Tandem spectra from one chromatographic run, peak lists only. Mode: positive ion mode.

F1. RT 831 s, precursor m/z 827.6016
341.295 <52.5%> 459.445 <26.2%> 531.388 <36.0%> 532.394 <76.3%> 642.803 <36.8%> 742.323 <83.9%> 768.322 <31.8%> 791.521 <29.5%>
809.402 <48.1%> 810.540 <100.0%>

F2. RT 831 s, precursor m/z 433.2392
98.984 <100.0%> 208.952 <24.9%> 210.949 <32.7%> 212.946 <4.0%> 225.096 <3.7%> 320.918 <4.8%> 322.916 <4.1%> 377.178 <6.7%>

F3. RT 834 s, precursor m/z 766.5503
133.086 <12.6%> 247.205 <5.5%> 291.231 <7.5%> 319.109 <9.6%> 375.171 <100.0%> 431.234 <39.2%> 487.297 <5.6%>

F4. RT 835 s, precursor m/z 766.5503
375.107 <4.6%> 431.206 <20.5%> 487.265 <100.0%> 749.493 <11.1%>

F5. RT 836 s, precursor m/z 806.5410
184.078 <15.4%> 229.922 <8.9%> 532.423 <8.2%> 651.499 <8.1%> 694.233 <8.9%> 719.507 <26.8%> 750.163 <7.7%> 788.546 <100.0%>
789.703 <34.5%> 806.541 <35.4%>

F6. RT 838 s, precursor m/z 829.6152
523.094 <5.5%> 531.310 <54.4%> 532.283 <100.0%> 542.621 <6.4%> 724.267 <6.0%> 729.621 <7.0%> 742.583 <9.7%> 769.395 <6.5%>
811.574 <28.7%> 812.626 <13.0%>

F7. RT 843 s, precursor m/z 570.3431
104.107 <4.8%> 184.073 <100.0%> 185.077 <32.8%> 186.077 <20.3%>

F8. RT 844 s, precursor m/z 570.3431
183.994 <57.9%> 184.976 <21.5%> 186.041 <15.0%> 385.251 <9.8%> 514.233 <5.2%> 525.314 <4.4%> 550.424 <4.6%> 551.399 <19.2%>
552.345 <100.0%> 553.402 <8.1%>

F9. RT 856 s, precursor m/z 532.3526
375.171 <49.5%> 376.174 <100.0%> 431.234 <23.8%> 432.237 <92.4%> 487.296 <3.3%> 488.299 <36.9%>

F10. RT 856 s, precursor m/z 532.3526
431.257 <6.3%> 432.244 <19.2%> 487.379 <12.5%> 488.307 <100.0%>

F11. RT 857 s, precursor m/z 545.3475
184.079 <93.3%> 266.190 <36.7%> 284.220 <24.3%> 457.289 <27.9%> 460.439 <25.0%> 485.423 <23.0%> 512.284 <26.3%> 526.424 <100.0%>
527.442 <66.5%> 528.146 <38.0%>

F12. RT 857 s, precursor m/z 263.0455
108.968 <9.1%> 139.014 <11.9%> 149.049 <18.0%> 165.150 <14.0%> 178.182 <12.2%> 189.179 <6.0%> 203.186 <7.2%> 206.893 <9.2%>
217.211 <14.0%> 245.247 <100.0%>

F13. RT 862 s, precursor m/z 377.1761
263.046 <9.4%> 264.049 <31.1%> 265.052 <41.3%> 320.112 <36.0%> 321.115 <100.0%> 377.177 <63.9%>

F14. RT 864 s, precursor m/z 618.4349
295.996 <8.0%> 438.069 <11.1%> 531.220 <27.0%> 532.371 <9.1%> 534.783 <8.3%> 559.394 <8.2%> 563.464 <7.1%> 573.438 <100.0%>
600.448 <19.2%> 601.573 <12.9%>

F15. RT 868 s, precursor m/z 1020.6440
531.301 <32.2%> 532.284 <100.0%> 533.178 <31.2%> 534.272 <41.3%> 566.338 <17.4%> 694.958 <11.7%> 923.587 <52.6%> 976.451 <15.3%>
1003.019 <31.3%> 1020.647 <57.7%>

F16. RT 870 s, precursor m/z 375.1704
263.046 <47.9%> 319.109 <100.0%> 375.171 <55.0%>

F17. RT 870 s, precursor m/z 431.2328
98.984 <11.1%> 263.047 <9.1%> 319.108 <59.6%> 375.171 <100.0%>

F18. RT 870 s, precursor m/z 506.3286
263.030 <3.1%> 319.101 <4.3%> 320.112 <10.1%> 321.114 <7.7%> 375.167 <13.1%> 376.174 <61.7%> 377.177 <100.0%> 432.238 <13.6%>
433.239 <56.9%> 489.302 <10.2%>

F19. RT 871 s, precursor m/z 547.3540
104.107 <3.8%> 133.086 <4.8%> 184.073 <100.0%> 185.076 <49.4%> 186.077 <52.4%> 187.080 <10.5%> 375.155 <6.7%> 431.212 <3.0%>

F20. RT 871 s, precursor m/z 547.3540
184.009 <42.9%> 184.993 <9.6%> 186.082 <26.7%> 425.360 <5.1%> 487.346 <10.7%> 488.314 <12.1%> 505.300 <10.1%> 529.330 <100.0%>
530.395 <41.5%> 539.022 <6.0%>

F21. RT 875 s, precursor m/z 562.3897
300.196 <36.5%> 362.359 <43.4%> 416.452 <30.7%> 429.302 <43.9%> 487.434 <70.8%> 499.477 <100.0%> 517.405 <52.6%> 544.369 <95.7%>
545.388 <43.9%> 552.945 <35.7%>

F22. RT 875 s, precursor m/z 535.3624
319.108 <3.6%> 320.112 <6.9%> 321.114 <15.8%> 322.116 <9.4%> 375.170 <5.7%> 376.174 <36.7%> 377.177 <100.0%> 378.179 <87.8%>
433.241 <21.6%> 434.241 <31.1%>

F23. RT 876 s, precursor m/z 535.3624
433.210 <11.3%> 434.179 <14.8%> 489.300 <26.5%> 490.291 <100.0%>

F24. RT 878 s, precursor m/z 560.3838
358.175 <20.9%> 397.408 <29.6%> 421.335 <22.0%> 431.397 <22.9%> 435.338 <50.3%> 487.317 <100.0%> 515.438 <87.1%> 528.397 <37.5%>
529.830 <53.4%> 543.234 <51.4%>

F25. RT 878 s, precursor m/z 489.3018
319.110 <4.3%> 320.111 <13.4%> 321.115 <14.8%> 375.173 <8.6%> 376.174 <60.5%> 377.177 <100.0%> 432.238 <5.0%> 433.240 <16.4%>

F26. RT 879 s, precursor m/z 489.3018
154.017 <4.8%> 229.112 <3.9%> 313.278 <5.7%> 376.253 <5.8%> 377.138 <10.4%> 401.175 <6.1%> 432.407 <43.1%> 433.188 <100.0%>

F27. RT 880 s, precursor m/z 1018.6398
531.266 <100.0%> 532.288 <36.0%> 877.799 <35.2%> 945.505 <28.7%> 957.532 <47.8%> 958.594 <35.5%> 979.654 <31.9%> 981.686 <34.4%>
1000.674 <42.5%> 1001.650 <28.5%>

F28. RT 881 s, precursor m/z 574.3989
335.308 <6.3%> 389.267 <86.6%> 403.167 <6.2%> 433.250 <4.0%> 487.333 <15.6%> 511.447 <5.2%> 529.375 <100.0%> 556.359 <16.3%>
557.416 <5.2%> 565.495 <4.4%>

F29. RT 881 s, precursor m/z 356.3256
132.066 <4.2%> 133.166 <3.9%> 143.977 <4.7%> 227.125 <5.0%> 228.131 <4.1%> 247.116 <5.0%> 286.011 <6.4%> 312.082 <4.1%>
320.255 <100.0%> 321.909 <4.8%>

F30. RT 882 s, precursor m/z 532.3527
319.109 <4.0%> 375.171 <100.0%> 431.234 <79.7%> 487.296 <29.6%> 532.353 <4.6%>

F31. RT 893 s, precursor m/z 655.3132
175.015 <12.9%> 181.025 <42.1%> 227.046 <13.6%> 283.108 <24.6%> 313.119 <78.0%> 369.181 <62.9%> 487.126 <28.1%> 543.189 <100.0%>
570.255 <14.5%> 599.252 <34.4%>

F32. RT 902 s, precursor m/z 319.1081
263.046 <100.0%> 319.109 <35.9%>

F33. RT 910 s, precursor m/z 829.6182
541.433 <22.7%> 644.479 <22.1%> 703.622 <24.3%> 743.232 <22.6%> 744.247 <24.9%> 770.455 <52.4%> 786.506 <86.8%> 797.718 <21.0%>
811.568 <100.0%> 812.411 <25.1%>

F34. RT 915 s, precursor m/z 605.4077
247.153 <8.0%> 265.263 <16.6%> 267.311 <14.1%> 294.360 <8.3%> 321.316 <9.5%> 531.640 <7.3%> 544.264 <10.0%> 546.423 <7.3%>
547.344 <100.0%> 587.574 <17.8%>

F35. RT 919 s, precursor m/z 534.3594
320.111 <3.3%> 375.172 <13.8%> 376.174 <81.2%> 377.177 <98.8%> 431.232 <5.6%> 432.237 <45.6%> 433.240 <100.0%> 488.296 <5.5%>
489.302 <48.6%> 534.363 <7.7%>

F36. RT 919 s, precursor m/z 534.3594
432.257 <7.2%> 433.195 <17.6%> 488.300 <17.7%> 489.277 <100.0%>

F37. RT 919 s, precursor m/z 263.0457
95.083 <5.3%> 109.042 <5.6%> 121.106 <6.9%> 123.112 <5.5%> 135.046 <5.8%> 137.133 <5.3%> 149.054 <8.5%> 163.195 <9.4%>
165.113 <10.6%> 245.181 <100.0%>

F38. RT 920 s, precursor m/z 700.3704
283.109 <3.2%> 313.119 <6.9%> 369.181 <21.9%> 487.127 <3.1%> 543.189 <47.1%> 599.252 <100.0%> 655.314 <78.1%>

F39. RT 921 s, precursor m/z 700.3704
655.328 <100.0%>

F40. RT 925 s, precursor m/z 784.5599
298.281 <28.7%> 502.474 <6.0%> 577.615 <7.5%> 586.790 <5.9%> 594.141 <6.0%> 645.568 <6.1%> 672.496 <14.0%> 728.463 <100.0%>
766.597 <58.8%> 767.915 <12.4%>

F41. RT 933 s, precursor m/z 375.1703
263.046 <49.5%> 319.109 <100.0%> 375.171 <52.8%>

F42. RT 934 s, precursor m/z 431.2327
98.984 <5.1%> 263.046 <10.2%> 319.109 <56.1%> 375.171 <100.0%>

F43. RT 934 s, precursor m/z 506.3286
265.330 <3.5%> 319.097 <5.5%> 320.110 <7.5%> 321.114 <6.6%> 375.178 <9.5%> 376.174 <67.8%> 377.177 <100.0%> 432.237 <13.3%>
433.240 <47.7%> 489.302 <13.9%>

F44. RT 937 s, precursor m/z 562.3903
449.437 <6.7%> 451.330 <20.6%> 452.160 <92.3%> 475.276 <6.8%> 488.136 <17.3%> 501.268 <50.0%> 506.359 <23.7%> 517.294 <16.3%>
544.438 <29.3%> 562.390 <100.0%>

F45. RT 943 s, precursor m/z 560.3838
425.374 <5.8%> 497.473 <18.0%> 499.248 <13.4%> 502.376 <100.0%> 503.393 <6.7%> 509.513 <5.2%> 513.499 <5.2%> 515.152 <11.9%>
525.619 <5.7%> 543.186 <16.7%>

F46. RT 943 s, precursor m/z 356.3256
227.214 <8.7%> 266.232 <4.0%> 274.116 <5.6%> 281.098 <5.1%> 282.247 <5.8%> 311.314 <9.2%> 320.262 <100.0%> 338.351 <15.7%>
339.235 <20.0%> 347.790 <6.8%>

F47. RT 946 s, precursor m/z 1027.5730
361.327 <15.2%> 385.276 <7.0%> 502.232 <34.5%> 508.352 <7.4%> 526.235 <100.0%> 1009.621 <5.2%>

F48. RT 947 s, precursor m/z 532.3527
319.108 <3.8%> 375.171 <100.0%> 431.233 <78.9%> 487.296 <28.1%> 532.354 <5.1%>

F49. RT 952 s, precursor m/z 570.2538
167.979 <25.2%> 184.073 <18.1%> 185.990 <3.4%> 509.203 <100.0%> 527.213 <4.3%> 570.255 <48.8%>

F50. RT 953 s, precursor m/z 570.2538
184.007 <4.4%> 385.224 <12.8%> 496.189 <3.5%> 509.221 <100.0%> 510.223 <8.6%> 552.331 <10.7%> 553.443 <13.5%>

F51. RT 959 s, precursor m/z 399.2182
165.019 <39.0%> 177.145 <10.8%> 233.009 <12.1%> 235.077 <11.9%> 249.173 <25.7%> 260.150 <9.3%> 299.141 <15.2%> 316.181 <100.0%>
381.350 <11.4%> 382.160 <43.9%>

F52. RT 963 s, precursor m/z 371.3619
129.014 <14.4%> 241.175 <22.4%> 259.241 <57.4%> 295.259 <12.0%> 308.287 <42.7%> 325.369 <17.3%> 326.233 <100.0%> 329.100 <21.0%>
353.224 <28.4%> 355.030 <36.4%>

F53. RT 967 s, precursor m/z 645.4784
318.245 <18.8%> 332.212 <16.0%> 334.240 <36.6%> 350.211 <34.8%> 459.443 <21.0%> 474.423 <36.7%> 489.352 <68.8%> 545.397 <100.0%>
627.493 <20.2%> 628.543 <31.6%>

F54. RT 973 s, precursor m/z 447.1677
215.087 <5.0%> 223.004 <8.5%> 241.009 <4.3%> 259.019 <13.4%> 271.183 <6.8%> 279.061 <16.7%> 289.083 <3.7%> 335.067 <41.4%>
391.066 <56.0%> 447.169 <100.0%>

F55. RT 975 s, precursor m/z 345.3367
128.953 <12.9%> 166.021 <6.9%> 204.056 <8.6%> 206.074 <13.9%> 233.083 <100.0%> 272.732 <6.5%> 279.109 <6.9%> 328.262 <91.0%>
329.265 <15.0%> 330.783 <7.7%>

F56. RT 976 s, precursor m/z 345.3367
217.161 <18.0%> 219.185 <12.5%> 237.189 <10.0%> 273.182 <9.6%> 278.320 <11.4%> 309.288 <13.8%> 313.202 <9.9%> 315.135 <11.6%>
327.316 <100.0%> 328.198 <35.9%>

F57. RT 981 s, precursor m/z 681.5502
276.167 <26.4%> 278.136 <38.9%> 282.228 <60.2%> 294.175 <100.0%> 352.251 <34.9%> 353.295 <20.3%> 487.466 <36.4%> 581.536 <20.2%>
605.553 <39.1%> 623.594 <62.0%>

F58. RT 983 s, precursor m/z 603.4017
462.466 <9.1%> 531.368 <9.6%> 542.171 <14.7%> 545.333 <100.0%> 558.169 <12.1%> 567.519 <8.9%> 584.904 <13.0%> 585.596 <31.9%>
586.390 <15.4%> 594.505 <15.8%>

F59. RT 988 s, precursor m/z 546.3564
184.033 <60.4%> 485.241 <40.9%> 528.365 <62.3%> 529.387 <100.0%> 530.030 <4.2%>

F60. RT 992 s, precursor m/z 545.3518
104.107 <22.3%> 125.073 <7.2%> 184.073 <100.0%> 185.077 <16.7%> 202.084 <6.8%> 233.138 <7.4%> 246.145 <20.5%> 250.141 <22.0%>
318.240 <33.7%> 415.288 <8.3%>

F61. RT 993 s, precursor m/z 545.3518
184.063 <14.8%> 220.878 <10.7%> 318.293 <16.0%> 459.498 <15.2%> 482.390 <13.4%> 485.264 <100.0%> 510.220 <8.8%> 526.861 <11.6%>
527.474 <61.5%> 528.263 <24.2%>

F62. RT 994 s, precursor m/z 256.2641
112.074 <9.0%> 153.037 <9.6%> 179.094 <10.7%> 182.191 <13.8%> 198.077 <16.0%> 210.252 <14.8%> 213.943 <24.5%> 220.228 <25.7%>
221.238 <15.0%> 239.080 <100.0%>

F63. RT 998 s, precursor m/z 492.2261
407.058 <5.1%> 447.126 <100.0%> 464.370 <3.9%> 473.834 <5.4%> 474.525 <14.5%> 475.392 <4.6%>

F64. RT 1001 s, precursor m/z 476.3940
413.299 <100.0%> 431.301 <76.3%> 458.338 <4.3%> 459.327 <6.1%>

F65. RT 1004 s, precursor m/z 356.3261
246.024 <9.8%> 255.197 <16.0%> 268.076 <14.4%> 271.049 <13.6%> 293.243 <14.1%> 299.186 <9.4%> 311.260 <27.5%> 338.346 <100.0%>
339.282 <29.8%> 343.157 <10.1%>

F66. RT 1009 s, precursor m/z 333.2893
170.134 <11.2%> 204.057 <3.1%> 205.991 <31.7%> 250.101 <34.9%> 273.210 <4.9%> 315.252 <8.6%> 316.223 <79.4%> 333.285 <100.0%>

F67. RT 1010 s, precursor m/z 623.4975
184.076 <85.9%> 449.312 <61.9%> 482.383 <56.0%> 505.544 <54.2%> 520.302 <74.0%> 534.284 <59.6%> 535.408 <48.9%> 567.210 <100.0%>
605.628 <88.1%> 606.550 <44.9%>

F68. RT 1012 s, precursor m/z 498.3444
104.107 <5.3%> 184.073 <100.0%> 185.077 <38.9%> 186.077 <32.6%>

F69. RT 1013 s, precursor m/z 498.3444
183.995 <76.2%> 184.964 <35.7%> 185.967 <27.0%> 478.265 <4.7%> 480.291 <100.0%>

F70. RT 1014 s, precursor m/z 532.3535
319.109 <3.8%> 375.171 <100.0%> 431.233 <78.8%> 487.296 <28.0%> 532.354 <5.2%>

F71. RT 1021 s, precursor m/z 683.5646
228.106 <41.8%> 230.144 <28.1%> 269.181 <29.6%> 280.236 <66.2%> 294.270 <86.7%> 354.433 <37.0%> 580.319 <27.1%> 607.447 <88.5%>
625.470 <100.0%> 665.344 <42.4%>

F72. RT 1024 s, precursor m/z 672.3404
459.171 <15.5%> 518.365 <17.9%> 573.520 <15.7%> 574.405 <13.1%> 612.682 <11.3%> 627.590 <20.5%> 629.429 <11.0%> 653.589 <12.6%>
654.417 <70.6%> 655.565 <100.0%>

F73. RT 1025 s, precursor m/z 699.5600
172.112 <16.7%> 292.166 <25.2%> 310.233 <32.4%> 362.219 <20.1%> 519.386 <16.1%> 601.502 <28.5%> 623.501 <15.1%> 641.498 <100.0%>
654.438 <23.7%> 681.619 <22.1%>

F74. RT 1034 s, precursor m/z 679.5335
165.113 <7.0%> 184.073 <46.4%> 194.114 <100.0%> 206.115 <8.5%> 220.130 <33.3%> 261.221 <7.2%> 282.130 <7.0%> 294.242 <7.0%>
318.239 <9.4%> 471.702 <6.1%>

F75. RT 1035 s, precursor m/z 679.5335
194.130 <10.8%> 282.203 <14.0%> 292.292 <36.8%> 341.289 <12.0%> 508.560 <10.9%> 579.478 <10.8%> 603.544 <26.4%> 621.605 <100.0%>
661.490 <18.6%> 662.486 <41.4%>

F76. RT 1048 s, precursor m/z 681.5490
101.060 <12.6%> 184.073 <100.0%> 185.076 <15.3%> 194.115 <15.6%> 195.035 <5.4%> 195.120 <5.1%> 220.131 <4.6%> 261.222 <6.3%>
477.752 <5.2%> 585.742 <4.6%>

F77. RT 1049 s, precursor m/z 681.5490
184.009 <22.1%> 277.226 <18.5%> 282.251 <25.4%> 294.248 <68.2%> 328.307 <22.7%> 352.160 <27.0%> 353.170 <19.8%> 605.523 <47.3%>
623.577 <100.0%> 663.494 <40.8%>

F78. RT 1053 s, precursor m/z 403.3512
122.990 <7.1%> 128.953 <6.0%> 129.018 <5.0%> 218.116 <4.6%> 249.809 <4.4%> 251.997 <4.5%> 283.262 <34.1%> 284.266 <100.0%>
331.185 <4.6%> 359.891 <4.5%>

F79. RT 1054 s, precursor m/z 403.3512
283.347 <24.8%> 284.293 <100.0%> 286.256 <6.3%> 298.372 <6.0%> 329.203 <43.9%> 347.036 <6.0%> 357.184 <14.7%> 358.360 <20.1%>
385.291 <52.9%> 386.193 <5.5%>

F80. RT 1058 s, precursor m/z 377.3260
155.098 <7.3%> 188.219 <23.0%> 190.235 <12.6%> 195.098 <21.4%> 217.239 <10.6%> 233.243 <10.4%> 265.120 <6.7%> 317.135 <7.5%>
359.297 <100.0%> 360.417 <7.0%>

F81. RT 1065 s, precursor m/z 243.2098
109.126 <21.8%> 131.019 <25.6%> 145.105 <20.8%> 147.091 <36.2%> 159.100 <66.7%> 173.165 <100.0%> 175.185 <19.5%> 187.138 <85.2%>
201.097 <39.9%> 215.194 <31.9%>

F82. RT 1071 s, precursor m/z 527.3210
191.066 <56.7%> 386.272 <13.9%> 398.133 <50.4%> 454.179 <57.0%> 469.491 <5.9%> 509.289 <29.6%> 510.270 <100.0%>

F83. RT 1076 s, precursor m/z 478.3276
419.243 <28.9%> 420.288 <8.3%> 460.326 <2.2%> 478.325 <100.0%>

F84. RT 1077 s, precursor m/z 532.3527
319.109 <14.1%> 375.171 <100.0%> 431.233 <22.9%> 487.295 <3.0%>

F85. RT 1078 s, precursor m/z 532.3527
431.238 <19.4%> 487.275 <100.0%>

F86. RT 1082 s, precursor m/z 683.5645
198.081 <34.1%> 228.087 <25.6%> 230.207 <21.2%> 256.143 <37.1%> 269.280 <21.6%> 294.223 <85.0%> 354.266 <57.4%> 386.329 <24.4%>
607.523 <56.0%> 625.456 <100.0%>

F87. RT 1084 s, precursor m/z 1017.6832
104.107 <18.7%> 184.073 <100.0%> 478.328 <4.5%> 496.339 <21.8%> 522.354 <5.1%>

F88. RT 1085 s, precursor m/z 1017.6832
478.333 <13.9%> 496.337 <95.0%> 504.341 <9.9%> 510.353 <8.4%> 522.349 <100.0%> 536.391 <5.3%> 625.424 <40.6%> 679.369 <5.3%>

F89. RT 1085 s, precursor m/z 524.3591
104.107 <5.4%> 125.000 <5.1%> 184.073 <100.0%> 185.077 <35.1%> 186.077 <25.4%>

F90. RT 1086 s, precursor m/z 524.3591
184.002 <67.7%> 185.005 <28.4%> 186.022 <19.7%> 504.347 <4.6%> 506.347 <100.0%>

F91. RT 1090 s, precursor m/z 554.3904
413.310 <100.0%> 496.369 <45.6%> 536.310 <11.6%> 537.456 <4.5%>

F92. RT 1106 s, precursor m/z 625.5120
104.107 <3.2%> 184.073 <100.0%> 185.076 <19.5%> 295.272 <3.1%> 467.381 <6.9%> 484.337 <3.5%> 507.412 <6.6%> 589.492 <4.8%>
607.502 <17.6%> 625.515 <7.0%>

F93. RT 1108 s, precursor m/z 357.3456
206.127 <20.4%> 245.163 <23.4%> 269.063 <35.4%> 274.091 <30.1%> 285.193 <19.7%> 312.323 <41.9%> 313.830 <16.5%> 329.374 <28.9%>
339.237 <100.0%> 340.263 <82.0%>

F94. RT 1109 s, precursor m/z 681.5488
210.171 <13.3%> 285.208 <8.7%> 292.236 <19.4%> 294.333 <7.9%> 540.404 <9.2%> 583.474 <5.1%> 605.477 <8.3%> 623.405 <100.0%>
624.428 <8.0%> 663.390 <11.2%>

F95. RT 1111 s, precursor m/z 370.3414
307.172 <14.9%> 310.249 <15.8%> 312.061 <16.5%> 314.219 <18.4%> 325.257 <100.0%> 328.227 <50.3%> 329.077 <24.9%> 342.311 <14.4%>
352.244 <73.2%> 353.123 <64.1%>

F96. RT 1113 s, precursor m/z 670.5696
406.651 <10.6%> 498.301 <88.9%> 529.439 <19.3%> 585.074 <16.1%> 609.343 <11.7%> 611.672 <12.4%> 626.027 <21.8%> 627.306 <16.7%>
638.379 <12.0%> 652.399 <100.0%>

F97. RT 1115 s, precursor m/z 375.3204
125.021 <15.8%> 135.019 <12.5%> 142.053 <32.6%> 155.014 <36.8%> 171.061 <16.7%> 172.101 <86.0%> 173.095 <13.0%> 188.132 <100.0%>
216.121 <39.5%> 217.136 <26.0%>

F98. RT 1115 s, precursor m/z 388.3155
163.028 <10.9%> 201.019 <12.6%> 229.195 <15.6%> 230.124 <21.6%> 325.242 <16.5%> 331.940 <13.8%> 342.399 <11.8%> 343.121 <100.0%>
370.309 <56.5%> 371.270 <60.3%>

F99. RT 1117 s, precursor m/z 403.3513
117.070 <4.7%> 283.262 <25.5%> 284.266 <100.0%>

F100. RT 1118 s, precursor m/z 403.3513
221.189 <7.5%> 229.256 <7.4%> 283.247 <52.3%> 284.247 <100.0%> 303.241 <9.1%> 329.183 <22.3%> 343.055 <14.9%> 349.304 <12.2%>
385.321 <42.3%> 386.410 <15.8%>

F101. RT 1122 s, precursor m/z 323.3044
205.165 <6.4%> 211.063 <16.1%> 213.044 <5.0%> 259.072 <4.7%> 261.290 <10.5%> 263.094 <6.6%> 278.201 <100.0%> 281.216 <13.3%>
287.187 <11.5%> 305.157 <47.9%>

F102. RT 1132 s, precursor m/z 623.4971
184.073 <100.0%> 185.077 <20.0%> 203.052 <12.7%> 265.008 <34.7%> 283.018 <86.0%> 341.304 <52.0%> 443.252 <81.6%> 461.262 <19.1%>
605.300 <9.9%> 623.497 <12.3%>

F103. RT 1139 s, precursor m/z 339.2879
95.072 <12.8%> 109.053 <14.5%> 111.063 <11.2%> 121.055 <22.8%> 135.074 <26.5%> 149.093 <17.6%> 163.132 <13.4%> 177.107 <11.2%>
247.204 <45.9%> 265.224 <100.0%>

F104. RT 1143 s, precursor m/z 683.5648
172.096 <22.6%> 198.082 <36.7%> 210.080 <20.3%> 256.162 <20.5%> 280.208 <51.6%> 294.207 <78.3%> 296.239 <20.8%> 354.293 <31.1%>
607.441 <34.8%> 625.542 <100.0%>

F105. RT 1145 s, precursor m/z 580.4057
183.964 <68.2%> 340.087 <5.0%> 364.232 <22.5%> 439.281 <63.4%> 498.276 <9.7%> 501.447 <4.2%> 521.576 <6.2%> 522.455 <100.0%>
562.312 <25.7%> 563.482 <4.5%>

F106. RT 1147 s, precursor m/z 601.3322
321.281 <16.5%> 371.265 <23.0%> 433.514 <28.1%> 442.355 <17.5%> 473.199 <21.9%> 557.331 <25.2%> 571.477 <39.4%> 581.938 <34.6%>
583.345 <100.0%> 584.549 <21.5%>

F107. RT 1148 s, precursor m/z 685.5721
295.232 <30.4%> 296.185 <20.6%> 355.079 <33.3%> 356.113 <22.1%> 429.148 <52.8%> 430.075 <100.0%> 544.516 <20.1%> 609.480 <24.5%>
626.335 <19.2%> 627.456 <42.9%>

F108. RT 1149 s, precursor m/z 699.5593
310.221 <21.7%> 544.485 <20.3%> 558.508 <17.9%> 601.583 <16.7%> 623.261 <100.0%> 641.588 <54.0%> 643.373 <30.7%> 654.422 <35.3%>
681.521 <57.5%> 699.570 <39.8%>

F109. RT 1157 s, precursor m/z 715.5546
209.109 <14.8%> 342.322 <13.9%> 431.093 <12.8%> 449.366 <15.3%> 574.567 <20.5%> 655.330 <21.3%> 657.618 <100.0%> 670.553 <13.4%>
697.464 <79.7%> 698.435 <24.8%>

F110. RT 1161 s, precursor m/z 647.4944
184.073 <100.0%> 194.115 <18.1%> 206.115 <69.9%> 220.130 <80.1%> 250.141 <90.4%> 280.151 <72.6%> 318.240 <21.2%> 320.256 <20.3%>
350.230 <27.2%> 647.496 <60.4%>

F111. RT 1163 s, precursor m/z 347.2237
142.041 <3.8%> 144.161 <3.2%> 170.131 <15.1%> 206.015 <23.1%> 208.156 <3.9%> 264.115 <43.8%> 265.044 <6.8%> 330.253 <100.0%>
331.227 <15.9%>

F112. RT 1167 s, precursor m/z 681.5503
355.320 <21.0%> 374.928 <13.0%> 465.432 <15.6%> 520.044 <22.4%> 541.173 <11.2%> 580.938 <30.6%> 638.983 <28.1%> 663.409 <53.3%>
664.316 <30.7%> 681.560 <100.0%>

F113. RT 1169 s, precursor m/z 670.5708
332.740 <30.7%> 420.043 <100.0%> 547.549 <31.2%> 569.934 <31.1%> 572.616 <36.9%> 583.347 <34.3%> 611.013 <65.4%> 624.365 <30.3%>
627.415 <37.9%> 628.480 <36.4%>

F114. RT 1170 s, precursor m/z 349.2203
144.188 <3.1%> 170.010 <10.8%> 206.101 <3.4%> 208.003 <34.1%> 266.083 <41.9%> 331.172 <6.2%> 332.177 <100.0%>

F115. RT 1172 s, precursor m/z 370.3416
106.086 <6.8%> 116.968 <24.1%> 192.897 <3.1%> 195.036 <100.0%> 268.948 <5.0%> 310.994 <4.1%> 328.081 <18.5%> 328.232 <8.1%>
329.006 <5.0%> 329.229 <5.6%>

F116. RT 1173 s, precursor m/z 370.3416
282.142 <12.1%> 310.236 <46.8%> 311.373 <20.0%> 324.343 <12.3%> 325.268 <26.7%> 328.097 <100.0%> 329.211 <16.1%> 335.193 <12.2%>
352.336 <69.4%> 353.167 <52.6%>

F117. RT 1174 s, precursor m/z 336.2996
108.047 <16.5%> 224.211 <18.9%> 240.170 <27.3%> 261.974 <25.5%> 280.346 <24.4%> 293.169 <67.9%> 295.326 <15.5%> 301.297 <35.3%>
318.193 <100.0%> 319.318 <89.7%>

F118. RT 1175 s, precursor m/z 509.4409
120.968 <10.8%> 155.010 <100.0%> 156.013 <18.2%> 159.878 <13.0%> 171.137 <10.5%> 184.073 <84.2%> 233.083 <14.7%> 389.301 <13.3%>
453.217 <27.1%> 491.366 <10.5%>

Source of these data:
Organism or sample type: Mus musculus
Mass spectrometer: LTQ Orbitrap Velos
Preparation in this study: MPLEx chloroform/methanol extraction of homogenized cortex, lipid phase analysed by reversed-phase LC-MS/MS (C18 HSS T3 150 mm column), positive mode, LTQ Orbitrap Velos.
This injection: treatment: West Nile virus E218A mutant; material: brain cortex; strain: C57BL/6J; method: LC-MS/MS lipidomics, positive mode, C18 150 mm; time: 4 days; extract: MPLEx chloroform/methanol, lipid phase
Data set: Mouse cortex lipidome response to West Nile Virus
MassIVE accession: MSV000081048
